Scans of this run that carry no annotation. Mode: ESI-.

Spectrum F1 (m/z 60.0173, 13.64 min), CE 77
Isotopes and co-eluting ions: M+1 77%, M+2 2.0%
mass/charge | abundance
60.0173 | 100

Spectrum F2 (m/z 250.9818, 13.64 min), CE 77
mass/charge | abundance
57.0655 | 100
77.0249 | 95
84.0865 | 83
99.1181 | 86
191.1711 | 94

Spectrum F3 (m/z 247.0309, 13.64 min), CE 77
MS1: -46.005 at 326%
mass/charge | abundance
70.5360 | 56
77.0109 | 100
92.4248 | 58
95.5419 | 63
130.7225 | 57
199.6920 | 60

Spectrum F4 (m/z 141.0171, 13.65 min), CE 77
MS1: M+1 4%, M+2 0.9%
mass/charge | abundance
59.0139 | 100

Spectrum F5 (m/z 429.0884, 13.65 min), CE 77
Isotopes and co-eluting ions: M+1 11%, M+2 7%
mass/charge | abundance
128.0358 | 100
143.0462 | 73
179.0455 | 30
225.0393 | 29
401.0849 | 27

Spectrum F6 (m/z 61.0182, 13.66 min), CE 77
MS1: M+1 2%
mass/charge | abundance
61.0181 | 100

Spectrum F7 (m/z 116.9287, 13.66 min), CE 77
mass/charge | abundance
67.0422 | 1
73.0297 | 10
76.0937 | 1
99.9260 | 32
116.9287 | 100

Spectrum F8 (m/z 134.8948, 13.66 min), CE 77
mass/charge | abundance
99.9261 | 13
134.8949 | 100

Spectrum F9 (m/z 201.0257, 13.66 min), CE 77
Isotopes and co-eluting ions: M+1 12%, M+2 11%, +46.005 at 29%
mass/charge | abundance
59.0139 | 100
68.9905 | 4
157.0363 | 6

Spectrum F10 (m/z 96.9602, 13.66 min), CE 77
mass/charge | abundance
78.9592 | 100
79.9573 | 17
96.9604 | 93

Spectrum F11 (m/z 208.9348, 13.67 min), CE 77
mass/charge | abundance
62.9232 | 90
65.1292 | 77
70.7998 | 78
74.0289 | 75
74.8670 | 100
95.4063 | 85
115.8325 | 82
148.7275 | 81
186.2101 | 74

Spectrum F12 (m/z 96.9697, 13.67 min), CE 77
mass/charge | abundance
78.9592 | 100
79.9575 | 22
96.9698 | 31

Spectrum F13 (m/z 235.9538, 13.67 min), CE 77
mass/charge | abundance
59.0140 | 100
91.0944 | 44
95.3800 | 44

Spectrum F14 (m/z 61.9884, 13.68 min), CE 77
mass/charge | abundance
45.9935 | 7
61.9885 | 100

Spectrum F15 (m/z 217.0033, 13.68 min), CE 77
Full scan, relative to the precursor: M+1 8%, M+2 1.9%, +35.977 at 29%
mass/charge | abundance
59.0140 | 100
134.1230 | 7
174.9928 | 24
217.0030 | 10

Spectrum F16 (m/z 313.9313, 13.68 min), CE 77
mass/charge | abundance
52.3210 | 12
61.9885 | 100
71.6564 | 12

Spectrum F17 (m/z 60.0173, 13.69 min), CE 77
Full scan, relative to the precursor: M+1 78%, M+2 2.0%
mass/charge | abundance
60.0173 | 100

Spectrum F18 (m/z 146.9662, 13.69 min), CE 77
mass/charge | abundance
61.9884 | 100
129.0201 | 6

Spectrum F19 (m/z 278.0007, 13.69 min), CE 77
mass/charge | abundance
53.7447 | 100
61.1932 | 88
111.3124 | 92
138.2796 | 84
142.0268 | 91
226.1567 | 99
237.1272 | 80

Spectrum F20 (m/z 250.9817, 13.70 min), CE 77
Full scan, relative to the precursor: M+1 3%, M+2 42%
mass/charge | abundance
51.3099 | 100
60.5134 | 75
76.4362 | 69
92.8804 | 74
118.1274 | 85
119.7259 | 70
155.3940 | 82
219.9767 | 76

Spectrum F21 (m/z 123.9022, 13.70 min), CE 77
mass/charge | abundance
40.9943 | 7
43.2953 | 7
45.3111 | 7
47.8727 | 8
86.3979 | 6
90.8707 | 9
123.9024 | 100

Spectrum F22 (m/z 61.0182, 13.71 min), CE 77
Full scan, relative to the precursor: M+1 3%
mass/charge | abundance
61.0181 | 100

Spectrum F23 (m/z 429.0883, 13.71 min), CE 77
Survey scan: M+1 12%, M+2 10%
mass/charge | abundance
65.0958 | 32
128.0358 | 100
143.0464 | 48
175.0207 | 36
197.0585 | 35
272.0877 | 38
304.0633 | 37
395.7128 | 42

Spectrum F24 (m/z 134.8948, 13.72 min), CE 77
mass/charge | abundance
99.9258 | 12
99.9328 | 2
114.1526 | 1
115.0718 | 1
134.8949 | 100

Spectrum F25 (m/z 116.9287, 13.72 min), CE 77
mass/charge | abundance
59.0137 | 2
73.0296 | 12
82.0208 | 2
99.9260 | 36
116.9288 | 100

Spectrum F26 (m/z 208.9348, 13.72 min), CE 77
mass/charge | abundance
46.7524 | 100
72.9059 | 96
104.5382 | 90
158.0104 | 89
189.1133 | 91

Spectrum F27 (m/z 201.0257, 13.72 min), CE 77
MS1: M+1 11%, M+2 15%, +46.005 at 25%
mass/charge | abundance
59.0139 | 100
75.2893 | 4
157.0360 | 7
201.0252 | 6

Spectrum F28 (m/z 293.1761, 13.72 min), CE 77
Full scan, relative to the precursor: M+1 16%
mass/charge | abundance
220.1476 | 71
221.1547 | 100
236.1051 | 55
274.8841 | 14

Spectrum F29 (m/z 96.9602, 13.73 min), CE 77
mass/charge | abundance
78.9592 | 100
79.9575 | 18
96.9604 | 82

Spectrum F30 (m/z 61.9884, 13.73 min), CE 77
mass/charge | abundance
45.9935 | 6
61.9885 | 100

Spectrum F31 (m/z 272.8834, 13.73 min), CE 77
mass/charge | abundance
77.3623 | 4
95.2849 | 4
99.9259 | 38
116.9288 | 100
213.4572 | 5
272.8826 | 13

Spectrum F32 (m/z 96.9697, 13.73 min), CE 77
mass/charge | abundance
78.9592 | 100
79.9575 | 23
96.9698 | 42

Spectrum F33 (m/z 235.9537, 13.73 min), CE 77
mass/charge | abundance
59.0140 | 100
74.0870 | 30
107.1414 | 29
146.0751 | 28

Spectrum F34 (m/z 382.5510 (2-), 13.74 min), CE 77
mass/charge | abundance
84.6642 | 90
120.0804 | 91
136.1166 | 96
289.5781 | 87
343.1942 | 97
364.2928 | 100

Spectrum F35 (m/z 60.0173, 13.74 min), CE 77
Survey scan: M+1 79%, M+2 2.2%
mass/charge | abundance
59.0140 | 1
60.0173 | 100

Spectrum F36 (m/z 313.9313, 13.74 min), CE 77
mass/charge | abundance
61.9885 | 100
114.0618 | 11
251.9309 | 12
265.1668 | 11

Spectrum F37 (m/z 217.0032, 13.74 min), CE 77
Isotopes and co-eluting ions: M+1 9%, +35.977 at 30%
mass/charge | abundance
59.0140 | 100
78.9592 | 8
139.0345 | 8
174.9929 | 27
217.0028 | 10

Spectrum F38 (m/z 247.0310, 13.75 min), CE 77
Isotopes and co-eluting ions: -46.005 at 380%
mass/charge | abundance
62.9837 | 57
64.9526 | 97
77.0110 | 100
82.0995 | 59
124.0200 | 84

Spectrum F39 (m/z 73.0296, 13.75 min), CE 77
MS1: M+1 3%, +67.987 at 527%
mass/charge | abundance
40.3954 | 5
73.0296 | 100

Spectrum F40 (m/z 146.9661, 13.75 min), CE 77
mass/charge | abundance
61.9885 | 100
129.0196 | 8

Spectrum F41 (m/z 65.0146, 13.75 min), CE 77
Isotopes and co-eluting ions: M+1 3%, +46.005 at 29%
mass/charge | abundance
43.5444 | 4
65.0147 | 100

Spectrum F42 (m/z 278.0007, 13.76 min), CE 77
mass/charge | abundance
61.9886 | 100
65.0839 | 56
162.1499 | 52
198.9855 | 56

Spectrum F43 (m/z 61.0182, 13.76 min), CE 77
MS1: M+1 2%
mass/charge | abundance
61.0182 | 100

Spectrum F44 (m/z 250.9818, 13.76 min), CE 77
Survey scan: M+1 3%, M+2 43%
mass/charge | abundance
55.0600 | 100
96.9279 | 100
157.1506 | 89
191.8013 | 90

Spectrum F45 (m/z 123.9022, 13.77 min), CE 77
mass/charge | abundance
45.7826 | 9
59.0322 | 8
94.0303 | 10
123.9022 | 100

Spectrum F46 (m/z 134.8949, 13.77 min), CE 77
mass/charge | abundance
95.0584 | 2
99.9260 | 14
134.8949 | 100

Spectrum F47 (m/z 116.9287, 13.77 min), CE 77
mass/charge | abundance
73.0296 | 12
90.9495 | 2
99.9260 | 35
116.9288 | 100

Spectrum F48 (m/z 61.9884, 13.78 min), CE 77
mass/charge | abundance
45.9935 | 6
61.9885 | 100

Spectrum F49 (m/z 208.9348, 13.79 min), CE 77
mass/charge | abundance
66.5999 | 100
87.3466 | 93
112.0777 | 92
152.9389 | 94
191.3053 | 95

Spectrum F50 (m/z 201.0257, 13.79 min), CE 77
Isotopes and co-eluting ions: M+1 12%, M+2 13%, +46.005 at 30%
mass/charge | abundance
59.0139 | 100
157.0364 | 8
158.8913 | 5
201.0258 | 5

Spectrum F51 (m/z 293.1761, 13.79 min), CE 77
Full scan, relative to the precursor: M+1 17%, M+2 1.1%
mass/charge | abundance
59.9294 | 7
105.1414 | 7
191.0801 | 6
192.1142 | 6
220.1479 | 34
221.1546 | 100
236.1055 | 50
274.8767 | 8

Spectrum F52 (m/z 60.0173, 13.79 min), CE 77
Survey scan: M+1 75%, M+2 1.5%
mass/charge | abundance
60.0173 | 100

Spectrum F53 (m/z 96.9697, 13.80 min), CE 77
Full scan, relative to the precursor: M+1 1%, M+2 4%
mass/charge | abundance
78.9592 | 100
79.9576 | 17
96.9699 | 31

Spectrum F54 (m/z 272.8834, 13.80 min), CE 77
mass/charge | abundance
71.9125 | 6
81.8996 | 6
99.9257 | 36
116.9287 | 100
209.0231 | 5
272.8818 | 10

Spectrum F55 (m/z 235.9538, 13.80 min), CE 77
mass/charge | abundance
57.7801 | 56
59.0141 | 100
61.1292 | 52
61.9883 | 55
108.3222 | 48
117.3237 | 48
176.0029 | 54

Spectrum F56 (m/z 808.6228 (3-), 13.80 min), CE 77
mass/charge | abundance
167.3939 | 49
188.6582 | 53
214.0717 | 100
230.7962 | 50
985.4590 | 61
1333.0492 | 61

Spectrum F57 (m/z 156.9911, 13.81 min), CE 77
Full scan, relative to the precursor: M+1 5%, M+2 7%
mass/charge | abundance
59.0139 | 100
149.9146 | 7
149.9363 | 8

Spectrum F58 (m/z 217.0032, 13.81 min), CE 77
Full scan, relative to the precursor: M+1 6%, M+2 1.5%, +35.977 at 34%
mass/charge | abundance
59.0140 | 100
138.1431 | 7
166.9117 | 6
174.9921 | 34

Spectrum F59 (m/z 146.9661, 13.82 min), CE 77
mass/charge | abundance
45.9936 | 4
61.9885 | 100
129.0198 | 11

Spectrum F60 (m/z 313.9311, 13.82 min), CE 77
mass/charge | abundance
61.9885 | 100
62.0130 | 16
81.9818 | 14
132.9986 | 16
160.1239 | 16

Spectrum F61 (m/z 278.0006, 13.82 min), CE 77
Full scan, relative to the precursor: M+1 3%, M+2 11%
mass/charge | abundance
61.9886 | 100
65.9398 | 74
68.9236 | 77
103.0772 | 70
231.2487 | 82

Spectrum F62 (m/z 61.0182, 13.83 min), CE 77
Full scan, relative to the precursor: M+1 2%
mass/charge | abundance
61.0182 | 100

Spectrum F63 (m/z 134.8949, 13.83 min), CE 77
mass/charge | abundance
45.0738 | 2
99.9258 | 14
134.8949 | 100

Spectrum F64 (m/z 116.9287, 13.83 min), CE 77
mass/charge | abundance
73.0295 | 8
99.9260 | 33
116.9288 | 100

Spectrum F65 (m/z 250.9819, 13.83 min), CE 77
mass/charge | abundance
52.1542 | 75
55.5535 | 100
115.7517 | 79
130.3291 | 82
149.0377 | 83
180.2193 | 84

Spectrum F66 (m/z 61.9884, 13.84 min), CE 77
mass/charge | abundance
45.9935 | 7
61.9885 | 100

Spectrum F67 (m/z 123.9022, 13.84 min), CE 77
mass/charge | abundance
40.3919 | 12
61.2649 | 8
65.1469 | 7
76.9835 | 9
88.3587 | 8
123.9023 | 100

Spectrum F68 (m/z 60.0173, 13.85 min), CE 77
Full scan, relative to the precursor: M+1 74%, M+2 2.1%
mass/charge | abundance
60.0173 | 100

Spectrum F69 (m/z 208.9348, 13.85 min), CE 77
mass/charge | abundance
48.4161 | 97
51.5580 | 96
94.3550 | 100
95.7236 | 95

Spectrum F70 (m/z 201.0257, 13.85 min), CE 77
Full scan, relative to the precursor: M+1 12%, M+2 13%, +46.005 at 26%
mass/charge | abundance
59.0139 | 100
157.0355 | 5
201.0270 | 5

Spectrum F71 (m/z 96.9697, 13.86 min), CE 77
mass/charge | abundance
78.9592 | 100
79.9578 | 12
96.9698 | 36

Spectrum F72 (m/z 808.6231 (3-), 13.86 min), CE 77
mass/charge | abundance
167.4039 | 47
214.0728 | 100
346.7841 | 46
1262.5747 | 55

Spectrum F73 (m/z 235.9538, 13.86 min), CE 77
mass/charge | abundance
59.0141 | 100
64.8060 | 35
199.3198 | 34

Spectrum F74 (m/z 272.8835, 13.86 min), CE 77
mass/charge | abundance
99.9260 | 39
116.9286 | 100
159.1012 | 7
272.8807 | 9

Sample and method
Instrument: Thermo Orbitrap Exploris 240
Preparation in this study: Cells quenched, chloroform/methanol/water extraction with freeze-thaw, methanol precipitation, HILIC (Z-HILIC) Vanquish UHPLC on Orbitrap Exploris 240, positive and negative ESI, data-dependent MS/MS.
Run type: pooled QC
Run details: material: Bacterial cells
Dataset: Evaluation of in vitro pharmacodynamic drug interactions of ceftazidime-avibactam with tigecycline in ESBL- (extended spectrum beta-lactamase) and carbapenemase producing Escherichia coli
